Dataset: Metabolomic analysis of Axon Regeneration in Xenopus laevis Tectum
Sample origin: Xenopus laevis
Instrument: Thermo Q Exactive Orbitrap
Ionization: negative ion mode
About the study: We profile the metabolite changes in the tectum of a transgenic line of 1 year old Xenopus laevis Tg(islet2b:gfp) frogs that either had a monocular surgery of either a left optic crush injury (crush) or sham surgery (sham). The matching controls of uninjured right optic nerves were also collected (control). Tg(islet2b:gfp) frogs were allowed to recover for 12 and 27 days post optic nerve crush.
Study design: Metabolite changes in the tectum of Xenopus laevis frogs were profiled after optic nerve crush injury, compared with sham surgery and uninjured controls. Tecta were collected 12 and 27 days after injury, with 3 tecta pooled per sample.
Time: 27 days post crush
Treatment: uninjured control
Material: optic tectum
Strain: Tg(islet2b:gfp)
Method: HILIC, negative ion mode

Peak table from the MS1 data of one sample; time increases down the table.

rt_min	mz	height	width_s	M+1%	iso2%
2.73	195.8056	1.1e4	8	-	-
2.73	264.9347	1.1e4	5	-	-
2.73	105.0182	8.8e3	13	-	-
2.73	161.8491	7.5e3	4	-	-
2.73	170.9434	6.7e3	7	-	-
2.73	118.9297	6.1e3	7	-	-
2.73	484.2644	6.1e3	55	-	-
2.73	288.0880	5.6e3	15	-	-
2.73	297.1533	5.6e3	12	-	-
2.73	146.9651	5.5e3	4	-	-
2.73	234.7614	3.8e3	5	-	-
2.73	188.9326	3.4e3	5	-	-
2.73	486.0687	3.4e3	5	-	-
2.75	230.9860	4.2e3	30	-	-
2.77	118.0135	8.4e3	8	-	-
2.77	104.9527	3.3e3	5	-	-
2.77	202.8696	3.2e3	13	-	-
2.78	189.8576	3.5e4	4	-	-
2.78	171.8313	1.2e4	9	-	-
2.78	123.9103	3.6e3	14	-	-
2.78	247.8503	3.3e3	14	-	-
2.82	231.9838	3.3e3	13	-	-
2.84	212.8817	3.0e3	26	-	-
2.87	189.8575	4.6e4	5	-	-
2.87	162.8405	5.7e3	14	-	-
2.89	187.8607	5.5e4	8	-	-
2.92	190.9279	6.5e4	6	-	-
2.92	148.0065	6.2e4	10	-	-
2.92	128.9586	6.0e4	6	-	-
2.92	386.0750	5.5e4	36	17	-
2.92	180.9725	4.7e4	9	-	-
2.92	139.0010	4.6e4	10	-	-
2.92	172.0832	4.3e4	13	-	-
2.92	186.0014	3.6e4	10	-	-
2.92	137.0082	3.0e4	8	-	-
2.92	172.0904	2.9e4	19	-	-
2.92	259.8165	2.8e4	5	-	-
2.92	248.9606	2.8e4	4	-	-
2.92	105.9593	2.5e4	8	-	-
2.92	176.8167	2.3e4	8	-	-
2.92	221.8522	2.3e4	8	-	-
2.92	219.8552	2.2e4	9	-	-
2.92	445.6759	2.2e4	9	-	-
2.92	161.8415	2.0e4	5	-	-
2.92	118.0135	1.7e4	14	-	-
2.92	129.9748	1.5e4	4	-	-
2.92	195.8056	1.5e4	9	-	-
2.92	249.0994	1.3e4	13	-	-
2.92	311.1690	1.3e4	36	-	-
2.92	471.7101	1.2e4	5	-	-
2.92	264.9348	1.1e4	24	-	-
2.92	177.8442	1.1e4	9	-	-
2.92	257.0468	1.0e4	10	-	-
2.92	157.8623	1.0e4	9	-	-
2.92	117.0183	1.0e4	5	-	-
2.92	173.0937	9.9e3	7	-	-
2.92	130.9557	9.0e3	8	-	-
2.92	169.8733	8.8e3	4	-	-
2.92	119.9459	8.1e3	8	-	-
2.92	172.0792	7.3e3	17	-	-
2.92	107.9847	7.1e3	16	-	-
2.92	265.8512	6.0e3	9	-	-
2.92	309.0667	5.8e3	22	-	-
2.92	104.9527	5.7e3	10	-	-
2.92	92.9268	5.5e3	6	-	-
2.92	405.2049	4.7e3	17	-	-
2.92	473.7068	4.6e3	3	-	-
2.92	90.0086	4.6e3	7	-	-
2.92	115.0026	4.5e3	15	-	-
2.92	300.0936	3.7e3	8	-	-
2.92	172.9406	3.3e3	34	-	-
2.94	68.9944	6.1e4	30	-	-
2.94	174.0940	4.3e4	7	-	-
2.94	144.9909	4.0e4	20	-	-
2.94	194.9882	3.1e4	23	-	-
2.94	260.1407	2.8e4	18	-	-
2.94	197.8026	2.6e4	29	-	-
2.94	246.1249	2.6e4	14	-	-
2.94	250.1118	2.6e4	14	22	-
2.94	236.0959	2.5e4	13	13	-
2.94	178.8798	2.1e4	16	-	-
2.94	321.1031	1.2e4	13	-	-
2.94	172.0933	1.2e4	4	-	-
2.94	346.1871	1.0e4	7	-	-
2.94	172.1119	9.4e3	8	-	-
2.94	438.2437	9.1e3	19	-	-
2.94	180.8780	8.4e3	12	-	-
2.94	419.2206	8.3e3	9	-	-
2.94	220.1001	7.3e3	18	-	-
2.94	172.0267	6.7e3	16	-	-
2.94	210.0711	6.4e3	16	-	-
2.94	329.1316	6.4e3	24	-	-
2.94	264.1356	6.4e3	34	-	-
2.94	287.1517	6.2e3	46	-	-
2.94	131.0352	6.1e3	5	-	-
2.94	308.1716	6.0e3	12	-	-
2.94	169.8344	5.9e3	32	-	-
2.94	138.0187	5.3e3	10	-	-
2.94	512.2956	5.3e3	54	-	-
2.94	197.8893	4.4e3	9	-	-
2.94	223.0834	3.6e3	12	-	-
2.94	197.8366	3.4e3	6	-	-
2.94	293.1789	3.4e3	13	-	-
2.94	132.0194	3.2e3	13	-	-
2.96	107.9927	4.5e4	22	-	-
2.96	105.0182	2.4e4	7	-	-
2.96	294.9825	2.0e4	151	-	-
2.96	102.9557	1.5e4	7	-	-
2.96	91.0053	1.0e4	6	-	-
2.96	199.7993	8.6e3	13	-	-
2.96	188.8609	7.8e3	8	-	-
2.96	91.0111	5.5e3	6	-	-
2.96	88.0028	5.5e3	14	-	-
2.96	162.8353	5.3e3	14	-	-
2.96	126.9040	4.8e3	12	-	-
2.96	90.9966	4.1e3	5	-	-
2.96	91.0255	3.6e3	9	-	-
2.96	94.9239	3.2e3	5	-	-
3.01	139.0010	4.9e4	13	-	-
3.01	443.6788	4.7e4	9	-	-
3.01	158.8460	4.7e4	5	-	-
3.01	128.9586	4.6e4	3	-	-
3.01	170.8702	3.8e4	4	-	-
3.01	328.1282	3.8e4	17	-	-
3.01	437.6879	3.3e4	9	-	-
3.01	383.1576	3.2e4	13	19	-
3.01	203.7987	3.2e4	10	-	-
3.01	300.0970	2.6e4	22	22	-
3.01	382.1638	2.4e4	21	-	-
3.01	231.9316	2.2e4	5	-	-
3.01	298.0967	2.1e4	13	-	-
3.01	166.8325	1.9e4	10	-	-
3.01	469.7130	1.9e4	8	-	-
3.01	270.0655	1.9e4	10	-	-
3.01	162.9021	1.6e4	12	-	-
3.01	231.0710	1.5e4	9	-	-
3.01	226.8015	1.4e4	13	-	-
3.01	287.0782	1.3e4	10	-	-
3.01	467.7161	1.3e4	4	-	-
3.01	159.8445	1.1e4	9	-	-
3.01	506.7081	1.1e4	19	-	-
3.01	411.6533	8.9e3	14	-	-
3.01	504.7113	8.8e3	6	-	-
3.01	236.0807	8.2e3	10	-	-
3.01	423.2075	7.9e3	25	-	-
3.01	146.9075	7.3e3	37	-	-
3.01	272.0625	7.1e3	12	-	-
3.01	415.6475	7.1e3	9	-	-
3.01	140.9119	6.9e3	10	-	-
3.01	118.9297	6.4e3	9	-	-
3.01	454.6768	6.1e3	23	-	-
3.01	508.7051	5.9e3	24	-	-
3.01	465.7192	5.4e3	12	-	-
3.01	335.9987	5.0e3	10	-	-
3.01	261.8134	4.9e3	17	-	-
3.01	148.9057	4.2e3	24	-	-
3.01	486.0687	4.1e3	21	-	-
3.01	432.0969	4.0e3	13	-	-
3.01	210.8236	3.9e3	6	-	-
3.01	243.7958	3.7e3	6	-	-
3.01	447.6729	3.6e3	18	-	-
3.01	87.7267	3.4e3	9	-	-
3.01	113.0166	3.2e3	21	-	-
3.03	345.1837	5.4e4	13	-	-
3.03	159.8686	5.4e4	14	-	-
3.03	211.0648	3.8e4	13	-	-
3.03	232.1091	3.1e4	13	-	-
3.03	224.8034	2.5e4	13	-	-
3.03	314.1126	2.5e4	23	-	-
3.03	132.8695	2.5e4	4	-	-
3.03	206.0125	2.4e4	15	-	-
3.03	392.1927	2.3e4	9	-	-
3.03	284.0812	1.9e4	10	-	-
3.03	114.9887	1.7e4	74	-	-
3.03	182.9880	1.6e4	5	-	-
3.03	277.1309	1.3e4	15	-	-
3.03	214.8797	1.3e4	5	-	-
3.03	263.1153	1.1e4	10	-	-
3.03	252.1088	1.1e4	22	-	-
3.03	318.0874	1.1e4	16	-	-
3.03	224.0772	9.9e3	13	-	-
3.03	181.8602	8.3e3	20	-	-
3.03	131.0354	8.2e3	5	-	-
3.03	245.9474	8.1e3	5	-	-
3.03	433.2362	7.5e3	28	-	-
3.03	226.9783	7.0e3	21	-	-
3.03	248.9733	6.8e3	44	-	-
3.03	429.1450	6.8e3	9	-	-
3.03	218.0987	6.5e3	9	-	-
3.03	302.0286	6.4e3	23	-	-
3.03	144.0558	6.0e3	22	-	-
3.03	248.8025	6.0e3	12	-	-
3.03	337.9956	5.2e3	12	-	-
3.03	261.1440	4.8e3	20	-	-
3.03	296.9977	4.2e3	7	-	-
3.05	113.9878	7.0e4	59	-	-
3.05	144.9909	4.5e4	16	-	-
3.05	167.8360	3.2e4	55	-	-
3.05	344.9793	2.9e4	174	-	-
3.05	84.9894	2.8e4	9	-	-
